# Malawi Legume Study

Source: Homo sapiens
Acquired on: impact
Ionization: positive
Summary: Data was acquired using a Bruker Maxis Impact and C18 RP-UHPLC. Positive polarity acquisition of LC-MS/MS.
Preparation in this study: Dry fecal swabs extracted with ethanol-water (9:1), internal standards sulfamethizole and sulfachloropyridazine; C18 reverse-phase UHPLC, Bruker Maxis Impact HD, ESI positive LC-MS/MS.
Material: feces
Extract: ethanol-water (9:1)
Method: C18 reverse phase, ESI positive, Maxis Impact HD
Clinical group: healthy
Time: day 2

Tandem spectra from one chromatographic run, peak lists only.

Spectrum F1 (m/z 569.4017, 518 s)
117.091 100
186.125 93
215.147 56
226.951 65
280.263 44
282.283 32
298.878 35
310.298 35
313.289 33
567.350 32

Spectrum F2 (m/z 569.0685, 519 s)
117.091 100
186.125 56
215.146 55
244.168 65
247.835 31
273.194 33
282.285 49
284.291 37
331.211 46
566.572 33

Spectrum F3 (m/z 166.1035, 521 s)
107.059 5
109.073 6
124.088 100
125.042 5
125.072 23
148.088 14

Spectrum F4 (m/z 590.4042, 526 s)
175.147 7
186.122 16
233.178 7
264.272 7
267.172 7
313.196 11
409.271 7
587.551 81
588.550 37
590.399 100

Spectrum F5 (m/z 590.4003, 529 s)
81.030 13
117.091 17
175.133 14
186.124 14
233.174 7
264.273 9
587.548 98
588.379 7
588.560 38
590.401 100

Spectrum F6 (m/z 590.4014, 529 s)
81.031 7
117.090 9
175.132 5
186.126 6
264.270 7
313.201 4
587.547 100
588.550 49
588.882 5
590.402 92

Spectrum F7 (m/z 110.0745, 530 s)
83.061 8
96.011 7
97.007 7
110.072 100

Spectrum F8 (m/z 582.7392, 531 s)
80.946 28
87.044 35
117.091 100
184.889 35
187.018 27
215.146 40
273.175 37
299.143 32
487.315 27
580.394 35

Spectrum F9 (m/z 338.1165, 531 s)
110.140 100
137.112 43
169.035 80
209.987 48
279.162 57
292.252 39
296.270 70
305.147 57
321.321 50
336.246 48

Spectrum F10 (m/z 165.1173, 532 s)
81.039 9
82.066 5
83.056 12
84.049 8
122.079 6
124.087 100
125.008 6
125.086 19
138.106 7
148.082 13

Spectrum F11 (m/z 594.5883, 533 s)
236.239 35
252.279 24
264.268 79
282.283 23
504.924 16
558.563 22
576.570 100
577.582 44
591.068 43
591.396 29

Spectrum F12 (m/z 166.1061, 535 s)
124.088 100
125.073 6
125.084 4
148.088 8
149.087 5

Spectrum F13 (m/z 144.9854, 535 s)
121.966 100
123.965 10
131.961 13
144.983 23

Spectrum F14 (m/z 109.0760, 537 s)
88.007 10
109.075 100

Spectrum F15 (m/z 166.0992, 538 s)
84.043 4
107.063 5
121.104 2
124.087 49
125.086 10
148.084 5
149.076 4
150.069 4
166.099 100

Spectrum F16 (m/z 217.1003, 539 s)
80.948 13
82.943 12
90.968 5
90.974 8
120.060 8
134.080 5
135.094 8
190.102 7
217.103 100

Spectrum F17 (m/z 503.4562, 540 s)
132.987 28
184.890 27
200.970 24
205.033 22
294.944 21
311.891 22
320.868 31
501.237 42
501.345 35
503.460 100

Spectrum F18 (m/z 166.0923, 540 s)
107.058 8
108.046 9
124.087 100
125.073 9
148.089 7

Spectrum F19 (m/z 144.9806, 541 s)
121.966 100
123.961 5
131.964 12
144.982 37

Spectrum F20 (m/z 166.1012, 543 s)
84.045 3
124.088 80
125.083 7
166.099 100

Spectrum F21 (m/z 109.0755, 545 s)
108.055 5
108.080 21
109.077 100

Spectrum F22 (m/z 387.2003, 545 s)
100.104 9
147.016 8
152.008 8
184.890 12
226.959 9
317.973 9
385.098 9
385.208 12
385.258 41
387.201 100

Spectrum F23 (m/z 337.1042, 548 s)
87.069 2
151.107 3
152.013 3
184.889 6
206.957 3
219.210 3
283.153 3
296.076 3
321.165 3
337.108 100

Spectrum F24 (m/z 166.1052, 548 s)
81.040 4
124.088 100
125.091 11
148.086 5
150.070 5

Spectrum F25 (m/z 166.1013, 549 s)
83.062 6
84.044 5
124.087 82
125.084 9
148.086 4
149.070 4
166.098 100

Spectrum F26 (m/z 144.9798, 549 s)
121.966 100
131.961 12
144.983 32

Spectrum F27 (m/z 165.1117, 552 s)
84.043 20
124.088 100
125.073 12
148.089 23
165.114 37

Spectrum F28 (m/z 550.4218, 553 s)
109.100 48
124.092 57
157.102 61
183.122 70
200.125 100
243.942 54
298.979 66
459.359 94
471.258 49
471.365 60

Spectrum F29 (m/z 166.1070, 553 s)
84.041 5
110.062 5
124.087 100
125.072 25
148.085 18

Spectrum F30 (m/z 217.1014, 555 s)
80.948 68
82.943 28
90.979 100
92.002 32
134.073 19
155.109 15
164.115 18
174.107 18
176.081 26

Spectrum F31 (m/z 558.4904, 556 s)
87.041 64
90.977 35
169.046 22
184.891 35
215.120 26
226.950 23
469.321 22
556.374 49
556.533 24
558.491 100

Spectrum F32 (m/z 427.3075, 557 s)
85.101 38
90.976 100
121.088 33
133.088 29
184.890 40
226.952 79
295.156 31
358.954 29
425.208 45
425.273 81

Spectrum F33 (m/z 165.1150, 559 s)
83.063 5
84.045 9
107.051 8
124.087 100
125.079 8
148.088 8
165.111 39

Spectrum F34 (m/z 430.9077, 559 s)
158.963 18
226.923 16
226.952 100
294.942 13
295.900 11
428.311 36
429.256 16
429.283 29
429.309 23
429.359 37

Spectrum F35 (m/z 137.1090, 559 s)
94.064 5
96.079 3
123.068 4
137.107 100

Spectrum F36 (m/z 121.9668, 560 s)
94.064 14
98.957 16
121.965 100

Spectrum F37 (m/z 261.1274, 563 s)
90.975 5
125.969 7
126.028 18
139.105 4
205.095 4
218.027 5
221.082 6
232.144 5
253.903 8
261.130 100

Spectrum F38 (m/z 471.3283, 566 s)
125.031 8
190.974 9
258.997 12
295.924 10
326.173 11
335.146 12
468.428 9
469.162 9
469.308 24
471.328 100

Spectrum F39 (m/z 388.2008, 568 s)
90.976 47
115.072 47
148.009 70
203.052 47
253.752 50
341.196 67
344.184 53
351.265 57
386.257 75
388.198 100

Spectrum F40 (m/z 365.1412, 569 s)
90.983 6
158.967 5
164.074 6
191.016 7
226.954 11
291.159 8
304.162 7
305.182 5
363.192 9
365.136 100

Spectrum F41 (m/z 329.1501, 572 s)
90.977 39
165.116 68
177.041 51
183.062 45
189.159 39
197.079 36
255.123 51
283.149 100
309.129 42
327.189 38

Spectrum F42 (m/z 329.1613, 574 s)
90.975 72
120.969 12
155.011 9
158.962 11
207.120 10
240.972 13
255.127 17
261.072 17
263.128 9
329.160 100

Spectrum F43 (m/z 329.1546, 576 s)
90.977 100
124.088 26
147.011 21
158.963 18
183.057 16
195.971 23
197.083 24
207.122 17
255.125 18
270.300 21

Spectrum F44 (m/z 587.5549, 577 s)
123.043 8
195.973 11
235.961 10
264.185 5
316.865 6
328.948 6
584.383 10
584.731 6
585.517 6
587.553 100

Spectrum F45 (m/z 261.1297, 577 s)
80.947 6
90.975 29
126.027 14
138.101 6
158.964 7
205.093 9
219.086 6
246.164 7
259.291 6
261.132 100

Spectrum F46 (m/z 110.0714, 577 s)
97.011 6
108.080 5
110.073 100

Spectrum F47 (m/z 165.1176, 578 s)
119.081 4
120.083 5
123.093 6
124.087 100
125.081 6
148.088 12

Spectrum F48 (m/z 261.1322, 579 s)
90.976 12
126.028 28
146.073 6
149.115 6
185.104 5
193.044 5
193.086 6
216.145 6
241.168 5
261.131 100

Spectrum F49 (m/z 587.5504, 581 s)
101.070 6
264.186 7
264.270 13
265.269 6
383.036 6
445.194 5
494.892 11
571.536 8
585.323 9
587.549 100

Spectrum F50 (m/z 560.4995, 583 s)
106.953 54
158.967 95
174.060 63
226.953 83
264.250 60
283.155 54
357.194 82
369.202 92
515.321 100
557.433 58

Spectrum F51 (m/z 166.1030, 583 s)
83.061 4
84.039 5
107.060 9
124.087 100
125.080 20
125.107 5
148.089 13

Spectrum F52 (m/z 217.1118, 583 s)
80.947 86
82.019 16
90.961 35
90.980 100
134.076 19
159.093 20
170.972 22
173.986 17
200.116 36

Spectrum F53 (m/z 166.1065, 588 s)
107.061 5
124.088 100
125.088 13
148.086 14

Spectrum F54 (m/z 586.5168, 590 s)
216.932 8
263.963 10
494.893 7
582.856 11
583.385 15
583.468 8
583.890 17
584.394 11
584.443 7
586.523 100

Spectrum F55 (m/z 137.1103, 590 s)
96.072 5
109.071 6
109.098 4
118.067 5
122.101 6
137.108 100

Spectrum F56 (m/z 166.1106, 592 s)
84.045 8
122.068 5
124.087 100
125.085 22
149.082 5
150.068 4

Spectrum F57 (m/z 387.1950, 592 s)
105.002 13
125.004 14
170.030 26
191.012 18
216.922 16
238.977 15
291.230 13
385.190 46
385.255 100
385.294 40

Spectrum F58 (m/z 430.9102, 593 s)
90.975 26
134.946 10
158.968 16
226.952 100
235.968 11
254.148 9
363.295 10
428.308 18
429.282 39
429.320 17

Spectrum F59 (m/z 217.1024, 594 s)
80.932 2
80.947 17
90.978 10
127.929 3
136.085 2
148.008 3
158.068 3
173.042 3
174.114 4
217.106 100

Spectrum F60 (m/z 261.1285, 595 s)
90.977 17
91.979 7
124.111 9
126.026 21
148.008 8
195.973 5
221.007 9
244.071 5
261.132 100
